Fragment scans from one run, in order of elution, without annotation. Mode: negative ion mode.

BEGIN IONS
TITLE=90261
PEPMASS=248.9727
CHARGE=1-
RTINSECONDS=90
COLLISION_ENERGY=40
232.9097 202
224.9406 202
223.9769 174
216.2251 999
209.7557 174
185.9079 202
146.9787 145
127.8399 231
120.1477 309
END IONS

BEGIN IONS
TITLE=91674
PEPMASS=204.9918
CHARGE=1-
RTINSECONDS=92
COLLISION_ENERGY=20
199.0949 256
194.9512 54
185.0603 56
145.0088 731
131.0603 274
128.0443 52
126.0927 52
116.9971 999
115.0438 49
109.0063 187
END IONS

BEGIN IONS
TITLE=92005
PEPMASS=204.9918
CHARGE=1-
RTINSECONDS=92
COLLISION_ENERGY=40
203.0974 349
200.9675 398
184.0212 350
181.8862 348
176.8575 348
176.1093 746
171.2208 999
149.0174 556
119.1254 353
116.1015 796
END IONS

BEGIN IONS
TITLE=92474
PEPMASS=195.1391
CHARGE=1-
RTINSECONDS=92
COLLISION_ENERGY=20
195.1365 838
187.0996 105
174.8094 314
170.9296 87
149.9781 84
147.0087 999
108.0243 105
104.8821 65
101.0147 96
END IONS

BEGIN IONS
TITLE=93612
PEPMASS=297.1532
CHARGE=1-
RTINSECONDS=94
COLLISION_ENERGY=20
253.1811 408
233.9790 474
231.1885 69
228.1378 68
223.0263 998
196.0982 188
183.0088 999
172.0417 60
149.0097 967
119.8360 117
END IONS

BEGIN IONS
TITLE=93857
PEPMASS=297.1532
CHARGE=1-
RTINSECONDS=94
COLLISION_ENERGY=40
276.1634 36
260.7952 25
260.2397 20
221.1553 21
216.7927 28
183.0135 999
159.0220 23
138.0072 28
135.0049 245
107.1084 31
END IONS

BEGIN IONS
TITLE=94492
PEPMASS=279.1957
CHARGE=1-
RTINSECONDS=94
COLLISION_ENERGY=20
276.0709 107
254.1857 346
248.0634 146
239.0138 175
238.9936 675
234.2173 611
219.9889 999
217.1571 630
203.8859 86
128.9903 177
END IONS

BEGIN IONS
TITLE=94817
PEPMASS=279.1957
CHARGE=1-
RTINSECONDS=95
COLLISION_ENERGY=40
243.7971 169
243.0087 79
237.0614 177
226.0212 74
205.1637 85
178.1081 69
152.8702 100
151.9431 74
150.9377 79
126.9987 999
END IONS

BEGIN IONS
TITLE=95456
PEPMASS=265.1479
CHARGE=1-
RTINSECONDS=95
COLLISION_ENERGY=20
261.9137 98
239.2881 79
234.7492 156
196.9976 408
176.8899 169
174.8229 86
153.0336 72
152.9966 999
150.0418 818
118.9910 415
END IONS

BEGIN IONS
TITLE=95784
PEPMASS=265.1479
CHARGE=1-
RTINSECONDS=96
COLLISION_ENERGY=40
259.7637 284
258.3083 92
248.0957 109
199.8087 101
195.0480 102
193.1304 213
166.9936 999
165.2056 92
146.8101 92
124.8465 93
END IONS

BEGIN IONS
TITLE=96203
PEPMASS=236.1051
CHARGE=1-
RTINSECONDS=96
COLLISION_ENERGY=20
220.1122 43
192.1138 999
133.3503 80
101.1418 61
END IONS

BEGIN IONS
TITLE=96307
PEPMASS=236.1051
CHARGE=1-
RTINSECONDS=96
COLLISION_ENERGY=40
197.0097 25
185.8273 30
177.9766 25
101.0379 999
END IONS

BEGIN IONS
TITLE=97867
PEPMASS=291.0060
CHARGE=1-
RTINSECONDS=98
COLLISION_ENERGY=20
272.3237 404
270.9838 457
266.2542 537
239.7831 272
215.7956 229
209.8867 112
186.9962 999
163.8987 98
154.9888 342
130.0665 159
END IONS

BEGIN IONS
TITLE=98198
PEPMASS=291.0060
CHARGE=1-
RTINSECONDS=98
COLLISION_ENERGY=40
268.9999 127
255.1107 124
241.1633 100
236.0721 93
185.9600 167
166.9936 120
166.1730 445
147.0210 999
107.1264 94
102.9994 549
END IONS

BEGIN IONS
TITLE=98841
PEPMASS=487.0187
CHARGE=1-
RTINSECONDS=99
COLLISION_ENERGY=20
473.1659 537
467.0168 917
366.9792 817
366.0607 309
268.8379 228
257.0079 999
191.0762 619
157.1205 294
115.0184 819
103.9583 307
END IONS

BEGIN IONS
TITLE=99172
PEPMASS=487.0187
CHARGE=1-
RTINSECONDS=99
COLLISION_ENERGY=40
450.2270 888
446.9901 999
414.8374 171
302.9806 236
298.9708 496
290.9803 246
252.9886 231
243.0022 481
226.9906 566
210.9986 454
END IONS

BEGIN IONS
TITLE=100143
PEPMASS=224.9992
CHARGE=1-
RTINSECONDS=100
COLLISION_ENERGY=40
193.0720 146
191.9962 263
161.8762 146
153.1241 335
144.0473 160
137.9517 161
130.1459 151
121.9269 219
114.9946 999
104.0683 234
END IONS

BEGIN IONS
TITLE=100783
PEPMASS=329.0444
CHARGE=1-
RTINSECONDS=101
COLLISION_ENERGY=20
308.6785 325
283.2638 345
231.2637 226
228.9842 649
200.9974 694
197.2050 217
169.9997 506
149.0935 999
143.0708 566
107.0126 304
END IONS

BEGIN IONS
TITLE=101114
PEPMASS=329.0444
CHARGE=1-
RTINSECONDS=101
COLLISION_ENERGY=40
299.2525 930
230.1641 161
176.9960 999
152.9832 958
151.9902 63
140.9963 211
124.9979 73
124.0887 813
116.9083 78
109.9965 277
END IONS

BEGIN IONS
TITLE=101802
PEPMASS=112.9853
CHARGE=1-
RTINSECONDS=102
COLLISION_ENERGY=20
111.1066 999
END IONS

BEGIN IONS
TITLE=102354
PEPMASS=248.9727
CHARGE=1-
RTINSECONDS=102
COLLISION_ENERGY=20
248.9709 999
229.1279 12
218.8348 12
202.8695 8
180.9731 6
178.8327 13
END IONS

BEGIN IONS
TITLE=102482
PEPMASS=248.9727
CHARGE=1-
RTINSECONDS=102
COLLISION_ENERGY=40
228.9367 999
227.5081 714
207.2256 500
194.7616 577
158.0502 429
139.5883 571
134.7753 874
130.2609 571
127.2077 642
102.5980 719
END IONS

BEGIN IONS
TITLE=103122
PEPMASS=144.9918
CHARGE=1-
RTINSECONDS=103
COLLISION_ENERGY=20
138.1086 831
137.9092 928
131.0796 499
129.0574 641
126.0029 501
114.0614 930
105.0637 999
104.8897 760
104.0789 784
101.0956 570
END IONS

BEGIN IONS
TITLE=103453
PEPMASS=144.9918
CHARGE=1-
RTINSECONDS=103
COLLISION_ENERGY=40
143.0183 610
138.0808 501
129.9436 505
127.1291 301
122.0114 403
117.0515 999
115.1442 301
114.0614 401
107.8942 853
105.9959 301
END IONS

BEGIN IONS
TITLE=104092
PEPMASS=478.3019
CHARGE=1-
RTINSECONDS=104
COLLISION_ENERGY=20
371.0354 999
359.1284 251
343.2451 231
334.0235 714
327.0240 559
325.0113 353
321.2516 197
248.9968 172
212.0783 250
142.9950 699
END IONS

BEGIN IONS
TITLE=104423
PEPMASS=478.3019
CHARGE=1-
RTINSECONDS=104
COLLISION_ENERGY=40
433.4512 277
311.0099 597
298.9875 185
288.0991 351
286.0025 546
275.0029 384
248.0287 999
228.9882 338
195.0048 359
178.7860 262
END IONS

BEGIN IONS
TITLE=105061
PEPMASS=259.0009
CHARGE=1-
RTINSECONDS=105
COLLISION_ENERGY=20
222.7818 221
213.1378 142
211.0002 315
192.9854 999
185.9837 124
185.8652 197
178.9396 132
155.1396 118
154.0503 115
140.8439 115
END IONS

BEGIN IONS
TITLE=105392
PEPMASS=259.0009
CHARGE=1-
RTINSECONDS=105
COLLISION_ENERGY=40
230.2379 227
221.7452 208
200.9037 278
182.9898 208
180.1182 208
161.8182 190
160.9172 322
134.9005 216
131.8929 999
107.1372 231
END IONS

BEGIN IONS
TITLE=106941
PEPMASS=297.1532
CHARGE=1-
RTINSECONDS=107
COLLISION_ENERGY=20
297.1527 999
256.9869 146
219.8441 47
193.1114 269
184.1722 138
184.0210 209
183.0129 661
146.0025 40
132.0674 85
121.0082 36
END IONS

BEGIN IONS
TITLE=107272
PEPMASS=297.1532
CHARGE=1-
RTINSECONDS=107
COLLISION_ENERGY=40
209.0239 239
202.2411 31
194.1266 51
194.0781 79
183.0547 26
183.0100 999
150.0846 27
143.0266 67
127.1097 29
119.0459 78
END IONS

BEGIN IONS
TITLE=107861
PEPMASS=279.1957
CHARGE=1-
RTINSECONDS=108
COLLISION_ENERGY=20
266.2443 137
256.0057 85
245.8562 75
229.8846 104
226.0064 183
215.1380 422
202.9289 220
191.0433 106
191.0158 999
163.1566 74
END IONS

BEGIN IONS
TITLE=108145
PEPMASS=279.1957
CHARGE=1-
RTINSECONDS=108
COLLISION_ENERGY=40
266.2471 105
261.2952 98
260.0098 93
230.8608 110
208.2328 110
171.0029 999
161.1553 99
141.0173 116
140.9967 997
132.9531 82
END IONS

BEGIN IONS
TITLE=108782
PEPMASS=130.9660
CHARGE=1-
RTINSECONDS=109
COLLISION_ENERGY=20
126.0380 208
114.9058 250
112.8394 999
110.9161 251
110.0901 374
108.0134 623
103.8700 250
100.0677 291
END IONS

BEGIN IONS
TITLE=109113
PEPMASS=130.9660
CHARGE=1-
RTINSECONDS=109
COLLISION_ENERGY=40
127.8792 947
125.1205 749
123.8578 876
123.0890 334
112.9204 400
109.9224 400
108.8860 333
104.8696 558
104.1002 799
100.1234 999
END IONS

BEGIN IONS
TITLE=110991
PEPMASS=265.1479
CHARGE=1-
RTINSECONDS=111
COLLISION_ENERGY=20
260.2048 724
258.8338 175
255.0887 127
235.8905 95
178.9913 999
178.2056 127
175.0635 107
174.2227 94
172.8488 114
113.9278 147
END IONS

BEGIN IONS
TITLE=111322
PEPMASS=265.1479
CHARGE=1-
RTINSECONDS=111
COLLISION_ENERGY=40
263.1530 608
249.1049 999
245.9274 629
224.2216 521
218.2314 762
218.0594 546
217.9665 521
161.0275 695
150.0931 608
125.8451 646
END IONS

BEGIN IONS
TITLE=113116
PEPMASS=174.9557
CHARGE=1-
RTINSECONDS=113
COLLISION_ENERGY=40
172.0612 294
171.8537 452
171.0980 455
155.9765 678
141.0957 316
138.1380 498
133.0493 361
129.9833 497
112.8726 318
107.8942 999
END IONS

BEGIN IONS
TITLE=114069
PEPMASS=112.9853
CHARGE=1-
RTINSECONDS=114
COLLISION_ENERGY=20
111.3156 999
110.9601 859
109.6621 857
END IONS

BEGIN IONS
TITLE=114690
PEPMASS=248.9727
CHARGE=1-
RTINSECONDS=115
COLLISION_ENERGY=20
232.0033 35
225.2796 27
201.8353 44
192.2154 999
190.0789 22
167.0206 50
166.9925 431
114.1171 102
END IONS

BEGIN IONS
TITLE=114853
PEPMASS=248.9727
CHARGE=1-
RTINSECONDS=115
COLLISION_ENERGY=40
245.7417 996
222.1647 311
217.9870 374
204.9331 658
190.1747 311
163.1965 942
146.9198 436
143.0461 311
125.8858 999
END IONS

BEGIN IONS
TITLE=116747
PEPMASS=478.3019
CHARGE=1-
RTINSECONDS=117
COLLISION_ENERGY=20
436.2901 251
379.2610 71
245.2475 89
197.0024 999
195.2131 75
176.8953 553
173.8421 90
132.0167 102
130.9889 294
121.8540 206
END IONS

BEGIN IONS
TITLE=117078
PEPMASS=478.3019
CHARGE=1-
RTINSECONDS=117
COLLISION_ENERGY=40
435.9198 167
417.7339 204
384.2538 175
337.3000 219
333.1433 179
319.0196 596
268.9754 919
157.9943 675
134.9856 999
114.8797 183
END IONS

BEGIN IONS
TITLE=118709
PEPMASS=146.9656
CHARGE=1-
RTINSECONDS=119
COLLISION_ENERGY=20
140.9265 999
137.8888 318
135.8227 637
132.8436 343
123.9778 455
121.9231 457
118.8458 384
112.9132 412
108.8497 454
108.1455 272
END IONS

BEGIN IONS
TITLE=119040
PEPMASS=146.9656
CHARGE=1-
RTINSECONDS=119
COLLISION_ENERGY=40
134.8278 875
132.1725 617
130.1657 328
127.1646 919
124.8581 324
119.9311 338
116.0041 378
113.9983 999
110.9747 492
100.0298 457
END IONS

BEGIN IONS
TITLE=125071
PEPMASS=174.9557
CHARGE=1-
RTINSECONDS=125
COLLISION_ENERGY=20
163.8723 241
163.1388 292
158.8072 217
157.8361 174
156.0286 169
143.0808 265
136.9092 999
134.8924 265
122.8300 458
103.8591 434
END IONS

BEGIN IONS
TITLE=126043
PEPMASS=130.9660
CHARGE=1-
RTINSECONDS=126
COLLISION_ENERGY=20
129.1009 999
115.0363 451
101.1173 699
100.8658 450
100.1373 253
END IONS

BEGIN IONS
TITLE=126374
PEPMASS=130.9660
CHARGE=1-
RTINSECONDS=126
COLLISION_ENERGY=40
118.1181 710
116.1090 178
115.0811 323
114.9437 154
110.9747 176
109.1437 999
END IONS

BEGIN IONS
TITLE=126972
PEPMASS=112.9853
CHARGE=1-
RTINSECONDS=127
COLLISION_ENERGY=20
111.3119 294
110.4377 313
106.9969 244
104.9995 999
102.5945 340
102.2532 291
101.2117 298
100.2347 243
END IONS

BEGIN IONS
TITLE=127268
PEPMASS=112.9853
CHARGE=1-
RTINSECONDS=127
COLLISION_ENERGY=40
110.0610 999
107.9340 851
102.2884 861
END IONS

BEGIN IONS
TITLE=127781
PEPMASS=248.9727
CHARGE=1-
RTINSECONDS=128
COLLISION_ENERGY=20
248.9722 999
245.7199 17
220.8556 14
217.8331 44
208.1224 16
184.9419 10
179.2327 11
146.1286 16
122.9541 9
100.1126 25
END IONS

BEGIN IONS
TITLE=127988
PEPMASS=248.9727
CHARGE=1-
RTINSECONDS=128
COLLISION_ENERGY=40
225.8383 572
195.0577 859
175.0819 957
165.9529 573
157.0245 999
153.8389 672
144.1683 954
140.9554 477
END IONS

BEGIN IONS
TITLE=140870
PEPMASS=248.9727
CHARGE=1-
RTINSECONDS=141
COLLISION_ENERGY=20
248.9749 999
159.9176 33
135.1105 13
116.1090 14
END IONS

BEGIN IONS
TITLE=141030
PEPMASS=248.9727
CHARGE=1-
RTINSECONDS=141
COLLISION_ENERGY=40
239.0891 84
215.7752 169
175.9663 128
165.9708 168
154.9535 98
135.0984 155
115.8709 999
109.8532 140
END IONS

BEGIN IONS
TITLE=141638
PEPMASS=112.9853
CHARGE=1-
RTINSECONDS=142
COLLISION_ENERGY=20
110.0482 448
101.9440 520
100.0573 999
END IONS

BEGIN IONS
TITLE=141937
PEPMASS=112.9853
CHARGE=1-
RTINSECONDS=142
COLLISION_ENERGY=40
110.4957 96
106.6429 44
104.2207 93
102.6691 999
100.4123 199
END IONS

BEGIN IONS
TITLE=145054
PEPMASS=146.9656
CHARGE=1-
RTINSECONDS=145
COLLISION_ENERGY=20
137.0287 37
126.9609 43
118.8675 74
113.9055 46
112.8911 99
108.9731 92
108.8762 44
106.1051 25
105.9171 41
102.9690 999
END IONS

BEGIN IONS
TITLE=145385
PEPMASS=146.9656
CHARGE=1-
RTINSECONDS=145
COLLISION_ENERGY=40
145.0547 696
133.8371 443
128.0398 337
118.1597 508
117.0923 999
108.0604 380
108.0207 380
102.9647 823
102.0740 759
END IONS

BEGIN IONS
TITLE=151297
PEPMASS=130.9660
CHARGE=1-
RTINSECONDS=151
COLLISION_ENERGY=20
129.1088 646
126.9491 484
120.0188 989
116.0453 726
110.9895 845
103.8609 999
100.0156 649
END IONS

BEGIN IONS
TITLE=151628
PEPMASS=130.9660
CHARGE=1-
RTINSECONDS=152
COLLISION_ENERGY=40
123.1546 889
118.1245 863
118.1030 569
117.9708 404
116.1108 574
115.0027 404
114.0503 574
100.0712 999
END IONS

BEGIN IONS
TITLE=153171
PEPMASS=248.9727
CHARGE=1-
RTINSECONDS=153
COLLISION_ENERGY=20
248.9706 999
236.0026 27
208.1174 7
206.0560 7
189.7866 7
155.1401 18
154.0459 9
121.0991 7
120.8544 14
100.9426 27
END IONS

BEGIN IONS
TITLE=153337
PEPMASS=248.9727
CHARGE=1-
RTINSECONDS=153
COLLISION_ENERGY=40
228.2356 999
223.8105 816
220.7936 194
180.8607 260
136.9596 291
131.8769 226
117.1001 196
END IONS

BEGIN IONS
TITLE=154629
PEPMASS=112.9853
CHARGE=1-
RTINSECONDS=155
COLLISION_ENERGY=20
104.3808 518
100.4298 999
END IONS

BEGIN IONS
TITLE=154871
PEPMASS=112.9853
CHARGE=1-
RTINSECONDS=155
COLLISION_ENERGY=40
109.1256 999
END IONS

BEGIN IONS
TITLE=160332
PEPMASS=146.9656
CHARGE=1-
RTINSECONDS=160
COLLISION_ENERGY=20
144.9333 999
144.8286 52
143.0475 105
132.0114 79
118.0652 73
114.8984 287
105.1010 73
END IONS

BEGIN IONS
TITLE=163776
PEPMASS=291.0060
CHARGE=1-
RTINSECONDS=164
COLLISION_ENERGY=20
284.1885 364
279.9490 90
278.7288 69
237.9133 101
210.2595 79
202.8645 111
186.2161 63
181.2117 80
166.9905 999
131.1234 64
END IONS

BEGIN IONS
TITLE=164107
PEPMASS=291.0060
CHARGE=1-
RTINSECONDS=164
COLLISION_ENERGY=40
283.9127 479
244.9466 439
232.7505 760
210.9558 400
204.9194 480
195.9230 519
180.8375 999
169.9222 402
135.9686 400
122.9926 456
END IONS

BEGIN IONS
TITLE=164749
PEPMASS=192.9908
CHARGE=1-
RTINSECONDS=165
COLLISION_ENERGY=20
187.1424 51
180.1555 57
156.1589 57
149.0386 67
145.0382 80
144.9890 999
131.0398 73
130.9284 57
122.1566 61
102.0389 268
END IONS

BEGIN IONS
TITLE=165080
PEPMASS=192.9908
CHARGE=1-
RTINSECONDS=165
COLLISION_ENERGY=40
187.1087 356
181.9472 379
177.2137 254
166.8427 337
154.1366 567
145.8597 253
144.1453 469
141.0008 464
139.0548 295
137.9183 999
END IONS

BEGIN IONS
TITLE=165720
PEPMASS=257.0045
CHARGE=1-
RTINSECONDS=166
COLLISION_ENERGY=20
231.1250 280
230.2221 310
202.2510 217
202.0582 357
173.8979 999
172.9676 232
172.1770 547
156.1155 203
154.9491 248
125.9521 233
END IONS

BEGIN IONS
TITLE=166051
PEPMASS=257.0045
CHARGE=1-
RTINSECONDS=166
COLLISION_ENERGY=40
254.1456 139
243.7238 278
236.0561 128
208.1926 117
188.7957 281
177.1489 117
170.2037 999
150.9718 310
149.0599 154
126.8316 140
END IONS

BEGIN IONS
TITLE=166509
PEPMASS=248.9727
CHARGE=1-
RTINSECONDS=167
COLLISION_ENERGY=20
248.9734 999
224.8519 24
222.1958 29
219.1898 14
187.1519 14
176.1048 101
160.9994 502
141.0338 38
140.9893 555
106.8675 19
END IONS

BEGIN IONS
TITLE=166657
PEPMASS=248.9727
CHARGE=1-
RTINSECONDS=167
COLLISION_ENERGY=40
198.4176 336
192.5844 336
186.8761 337
149.4209 809
132.0367 336
127.3770 999
120.5602 470
102.2216 477
END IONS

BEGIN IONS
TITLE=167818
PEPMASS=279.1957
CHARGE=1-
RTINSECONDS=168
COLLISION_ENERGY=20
268.2307 239
232.9164 76
228.8368 68
228.7632 134
223.7793 62
220.9852 468
218.0028 490
153.8087 67
150.9979 999
132.0347 71
END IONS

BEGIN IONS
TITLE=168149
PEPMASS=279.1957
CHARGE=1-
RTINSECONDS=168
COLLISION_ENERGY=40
273.8629 232
272.2772 246
257.2589 550
197.8011 281
193.9038 264
190.1940 284
159.1192 999
130.1577 404
111.1432 334
108.9115 388
END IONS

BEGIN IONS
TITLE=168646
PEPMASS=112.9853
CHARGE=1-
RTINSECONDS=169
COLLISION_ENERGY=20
108.4185 532
105.7455 368
101.9055 999
101.0474 578
100.4820 368
END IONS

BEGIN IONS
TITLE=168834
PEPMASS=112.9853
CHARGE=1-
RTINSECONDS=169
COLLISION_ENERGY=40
110.9161 247
103.5299 395
103.1552 999
END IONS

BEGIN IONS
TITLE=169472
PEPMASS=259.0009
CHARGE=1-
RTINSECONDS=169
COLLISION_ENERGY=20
223.0778 217
220.9175 76
213.0059 60
183.1053 141
178.1081 84
174.9990 426
174.1129 129
127.0365 999
123.1160 72
116.9948 120
END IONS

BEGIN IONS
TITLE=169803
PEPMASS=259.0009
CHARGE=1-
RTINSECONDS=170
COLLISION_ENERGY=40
230.1529 999
216.9104 236
195.1646 214
174.8244 212
166.1142 270
149.8291 826
126.1240 326
117.9633 184
109.0166 212
106.1355 179
END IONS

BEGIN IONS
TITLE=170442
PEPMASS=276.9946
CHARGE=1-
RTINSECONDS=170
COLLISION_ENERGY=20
267.0634 94
247.0393 107
236.0133 87
205.1342 523
197.8551 98
197.7864 101
192.9886 999
134.9328 90
120.0569 82
119.0079 139
END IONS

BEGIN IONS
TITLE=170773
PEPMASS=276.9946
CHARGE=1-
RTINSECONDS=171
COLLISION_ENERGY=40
275.0206 164
231.8815 177
211.0027 717
181.9425 112
178.8420 92
152.1017 157
140.9958 343
139.1368 145
113.0056 919
102.9993 999
END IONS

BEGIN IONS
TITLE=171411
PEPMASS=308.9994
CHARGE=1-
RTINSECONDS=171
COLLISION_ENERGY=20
277.0924 138
254.1068 255
250.9798 349
230.9454 95
214.8314 150
203.2361 87
187.9471 106
169.8950 93
137.9297 131
114.9962 999
END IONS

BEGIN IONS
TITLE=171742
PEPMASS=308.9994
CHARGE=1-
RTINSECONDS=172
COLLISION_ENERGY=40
295.3187 283
291.0395 68
270.0844 64
200.7809 233
181.7831 98
162.0748 136
146.9860 999
116.9931 186
110.0429 81
110.0114 860
END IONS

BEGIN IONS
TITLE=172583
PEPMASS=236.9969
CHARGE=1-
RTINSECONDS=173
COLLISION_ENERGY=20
225.8279 102
188.9924 967
180.9908 138
177.9923 298
170.9884 999
158.8861 151
148.9847 88
137.1549 73
126.0224 199
112.9389 146
END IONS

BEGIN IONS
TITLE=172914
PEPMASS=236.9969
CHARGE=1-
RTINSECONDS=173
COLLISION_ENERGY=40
212.8689 82
208.2604 69
207.1205 70
202.8893 63
182.1255 345
153.0605 103
150.0420 82
128.8245 57
106.9755 999
104.0824 63
END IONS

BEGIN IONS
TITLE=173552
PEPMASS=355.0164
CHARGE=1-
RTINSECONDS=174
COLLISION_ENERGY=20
355.0154 785
342.3826 559
231.0042 779
210.9962 147
208.0324 999
181.9801 148
179.9083 136
149.8121 135
148.9495 221
148.0090 154
END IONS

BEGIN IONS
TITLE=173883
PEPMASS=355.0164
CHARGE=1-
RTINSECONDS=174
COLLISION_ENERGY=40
330.7490 208
328.7161 218
311.3831 176
279.1178 347
270.8964 156
218.8297 218
164.0418 360
155.9418 521
140.9926 999
133.0374 463
END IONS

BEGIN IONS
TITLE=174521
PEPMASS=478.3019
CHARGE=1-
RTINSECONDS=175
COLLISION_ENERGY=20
425.4218 350
424.5108 376
395.0215 317
323.0406 999
315.0012 404
283.1470 705
278.9899 442
196.9851 310
148.9852 920
112.9800 341
END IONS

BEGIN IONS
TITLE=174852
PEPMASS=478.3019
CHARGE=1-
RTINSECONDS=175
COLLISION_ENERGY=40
409.7992 95
402.1739 999
368.6878 282
330.0159 91
264.0378 352
247.0018 255
246.0105 193
232.9828 557
221.1095 565
214.0072 363
END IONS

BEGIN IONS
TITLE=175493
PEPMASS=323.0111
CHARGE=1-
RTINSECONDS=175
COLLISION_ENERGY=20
293.2013 148
282.9973 751
274.2661 170
242.9903 364
237.8114 126
198.9961 617
194.9868 999
192.9877 195
184.0951 563
142.9104 141
END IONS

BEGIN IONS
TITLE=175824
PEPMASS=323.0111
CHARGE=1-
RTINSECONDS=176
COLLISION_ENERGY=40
278.7230 524
254.8555 520
236.2270 613
219.9936 628
197.8793 532
192.0107 620
161.1948 792
152.9175 566
131.0557 614
106.0997 999
END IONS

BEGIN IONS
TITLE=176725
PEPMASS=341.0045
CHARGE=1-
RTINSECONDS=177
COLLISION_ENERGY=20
301.8317 93
261.0289 174
255.0522 116
216.9895 999
188.9986 564
188.9016 120
186.9994 352
140.9969 802
136.0213 74
111.0262 606
END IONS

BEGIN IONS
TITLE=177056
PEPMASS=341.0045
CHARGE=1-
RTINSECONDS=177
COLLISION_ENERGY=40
324.3185 102
275.2166 89
261.0536 114
248.1127 64
231.7862 64
166.1371 999
147.0125 110
130.9324 68
118.0728 64
115.9929 93
END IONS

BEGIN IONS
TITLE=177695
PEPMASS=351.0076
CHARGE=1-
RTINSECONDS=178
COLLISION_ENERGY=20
349.0680 548
290.9851 727
273.2361 381
271.0247 183
266.9829 232
248.9593 223
244.9804 448
219.0046 267
202.9956 280
178.9888 999
END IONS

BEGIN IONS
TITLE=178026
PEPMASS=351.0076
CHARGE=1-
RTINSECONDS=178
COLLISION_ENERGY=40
331.9767 104
323.2863 149
315.7727 328
287.2264 141
284.2527 277
267.8550 113
259.3238 487
199.0107 105
178.9928 999
140.9951 351
END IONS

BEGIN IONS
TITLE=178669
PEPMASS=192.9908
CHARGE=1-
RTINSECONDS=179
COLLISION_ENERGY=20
186.2066 109
160.0276 101
158.9606 463
157.9202 117
132.9906 999
132.0886 159
119.9198 260
112.0357 181
108.0387 184
107.0495 700
END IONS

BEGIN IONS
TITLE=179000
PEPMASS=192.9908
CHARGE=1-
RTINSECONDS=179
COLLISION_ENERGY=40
189.1214 767
184.8712 999
173.1094 881
164.9556 897
163.9035 705
142.1259 940
139.0961 654
135.9321 825
118.8713 705
115.8544 940
END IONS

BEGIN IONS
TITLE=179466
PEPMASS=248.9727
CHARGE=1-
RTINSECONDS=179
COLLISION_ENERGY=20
248.9697 999
229.0587 25
229.0093 516
203.9157 23
174.9891 25
166.1769 28
153.0895 34
141.0153 170
119.0419 48
119.0124 514
END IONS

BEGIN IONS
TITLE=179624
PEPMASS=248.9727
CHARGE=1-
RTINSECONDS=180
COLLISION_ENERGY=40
226.0526 188
224.8788 167
216.9360 470
208.8805 384
115.9899 999
102.0740 252
END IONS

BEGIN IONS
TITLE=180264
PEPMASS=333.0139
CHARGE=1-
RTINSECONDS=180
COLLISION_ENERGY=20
326.2821 396
272.9732 999
252.9898 163
250.2531 99
248.9893 355
247.0027 210
244.9962 429
206.9826 169
120.9890 302
116.9939 615
END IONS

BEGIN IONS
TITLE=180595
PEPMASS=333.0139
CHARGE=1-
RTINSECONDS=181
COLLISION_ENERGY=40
325.9924 87
284.9051 999
209.0010 386
207.1655 78
204.9895 413
179.1536 87
168.9861 807
160.9305 120
137.9256 79
112.0504 87
END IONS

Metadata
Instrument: Agilent 6560 Ion Mobility
Preparation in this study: Cell lysis, methanol protein precipitation, MTBE liquid-liquid extraction with SPLASH LIPIDOMIX; hydrophobic phase analysed by reversed-phase LC-MS (Hypersil GOLD aQ) on Agilent 6560 ion mobility, negative mode.
This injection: method: negative mode, DDA, reversed phase lipidomics; run type: pooled QC; chromatography: Reversed phase; Thermo Hypersil GOLD aQ (100 x 2.1mm,1.9um); material: Kidney
Title: Hypertonic stress promotes intracellular lipid accumulation via glutamine anaplerosis
